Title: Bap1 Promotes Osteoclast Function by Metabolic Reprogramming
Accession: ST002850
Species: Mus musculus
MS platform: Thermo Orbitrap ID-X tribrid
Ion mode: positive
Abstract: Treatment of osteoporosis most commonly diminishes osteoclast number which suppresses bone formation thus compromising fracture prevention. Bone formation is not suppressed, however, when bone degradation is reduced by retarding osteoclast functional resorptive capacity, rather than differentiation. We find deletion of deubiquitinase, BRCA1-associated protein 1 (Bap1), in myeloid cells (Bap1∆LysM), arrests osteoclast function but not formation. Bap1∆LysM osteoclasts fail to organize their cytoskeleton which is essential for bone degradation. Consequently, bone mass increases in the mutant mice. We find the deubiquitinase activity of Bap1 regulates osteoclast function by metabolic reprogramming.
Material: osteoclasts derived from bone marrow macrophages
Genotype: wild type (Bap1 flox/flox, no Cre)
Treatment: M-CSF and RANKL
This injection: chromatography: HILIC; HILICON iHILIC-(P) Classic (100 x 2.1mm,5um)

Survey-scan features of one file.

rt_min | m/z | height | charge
7.95 | 286.674 | 1.8e4 | -
7.95 | 758.572 | 1.3e4 | -
7.95 | 438.743 | 1.2e4 | 2
7.95 | 344.703 | 1.2e4 | -
7.95 | 360.729 | 1.0e4 | -
7.95 | 152.107 | 9.7e3 | -
7.95 | 337.172 | 8.2e3 | -
7.95 | 69.045 | 7.9e3 | -
7.95 | 151.061 | 7.6e3 | -
7.95 | 470.278 | 7.5e3 | -
7.95 | 305.146 | 6.1e3 | -
7.98 | 744.083 | 1.9e5 | 1
7.98 | 590.090 | 6.0e4 | -
7.98 | 484.277 | 5.2e4 | -
7.98 | 444.032 | 3.5e4 | -
7.98 | 708.609 | 1.6e4 | -
7.98 | 133.063 | 1.4e4 | -
7.98 | 758.972 | 1.3e4 | -
7.98 | 365.207 | 1.1e4 | -
7.98 | 444.257 | 1.1e4 | -
7.98 | 684.256 | 9.5e3 | -
7.98 | 116.090 | 8.0e3 | -
7.98 | 127.050 | 7.8e3 | -
7.98 | 212.101 | 7.5e3 | -
7.98 | 128.107 | 5.7e3 | -
7.98 | 173.082 | 5.5e3 | -
8.01 | 290.146 | 1.1e5 | -
8.01 | 262.140 | 6.2e4 | -
8.01 | 277.103 | 4.3e4 | -
8.01 | 259.092 | 2.6e4 | -
8.01 | 693.197 | 2.1e4 | -
8.01 | 612.816 | 1.6e4 | -
8.01 | 841.427 | 1.4e4 | -
8.01 | 320.109 | 9.2e3 | -
8.01 | 477.576 | 8.9e3 | -
8.01 | 146.081 | 8.7e3 | -
8.01 | 87.092 | 7.0e3 | -
8.01 | 408.271 | 6.4e3 | -
8.01 | 171.149 | 4.8e3 | -
8.04 | 123.055 | 1.3e5 | -
8.04 | 479.290 | 7.2e4 | -
8.04 | 263.087 | 6.7e4 | -
8.04 | 498.595 | 2.7e4 | 3
8.04 | 493.807 | 1.8e4 | -
8.04 | 443.207 | 1.6e4 | -
8.04 | 89.115 | 1.4e4 | -
8.04 | 605.310 | 1.2e4 | -
8.04 | 501.303 | 1.2e4 | 2
8.04 | 250.051 | 9.4e3 | -
8.04 | 96.056 | 9.4e3 | -
8.04 | 170.063 | 8.6e3 | -
8.04 | 467.755 | 8.3e3 | -
8.04 | 428.274 | 7.9e3 | -
8.04 | 186.124 | 4.8e3 | -
8.08 | 102.128 | 1.3e5 | -
8.08 | 621.310 | 8.0e4 | 2
8.08 | 426.264 | 7.0e4 | 2
8.08 | 300.677 | 4.4e4 | -
8.08 | 309.138 | 3.6e4 | 1
8.08 | 245.077 | 3.3e4 | -
8.08 | 517.602 | 3.2e4 | 3
8.08 | 188.074 | 2.7e4 | -
8.08 | 777.884 | 2.5e4 | -
8.08 | 324.701 | 2.2e4 | -
8.08 | 448.782 | 1.8e4 | 2
8.08 | 344.229 | 1.1e4 | -
8.08 | 309.166 | 8.2e3 | -
8.08 | 108.081 | 7.9e3 | -
8.08 | 103.955 | 7.9e3 | -
8.11 | 171.113 | 1.0e5 | -
8.11 | 249.072 | 9.1e4 | -
8.11 | 173.479 | 3.5e4 | -
8.11 | 613.185 | 2.3e4 | -
8.11 | 314.729 | 5.5e3 | -
8.14 | 68.128 | 1.8e5 | -
8.14 | 307.083 | 1.7e5 | 2
8.14 | 635.141 | 1.6e5 | 1
8.14 | 68.129 | 1.5e5 | -
8.14 | 74.096 | 1.0e5 | -
8.14 | 486.285 | 5.3e4 | 2
8.14 | 484.117 | 4.6e4 | -
8.14 | 367.209 | 3.6e4 | 2
8.14 | 479.792 | 3.5e4 | 2
8.14 | 68.240 | 3.5e4 | -
8.14 | 478.773 | 3.4e4 | 2
8.14 | 68.241 | 3.0e4 | -
8.14 | 398.873 | 2.9e4 | 3
8.14 | 400.244 | 2.5e4 | -
8.14 | 415.212 | 2.3e4 | -
8.14 | 919.233 | 2.2e4 | -
8.14 | 360.184 | 1.7e4 | -
8.14 | 669.079 | 1.6e4 | -
8.14 | 651.115 | 1.5e4 | -
8.14 | 153.289 | 1.4e4 | -
8.14 | 153.291 | 1.3e4 | -
8.14 | 202.109 | 1.2e4 | -
8.14 | 250.687 | 1.1e4 | -
8.14 | 146.165 | 1.1e4 | -
8.14 | 257.150 | 8.7e3 | -
8.14 | 163.098 | 8.6e3 | -
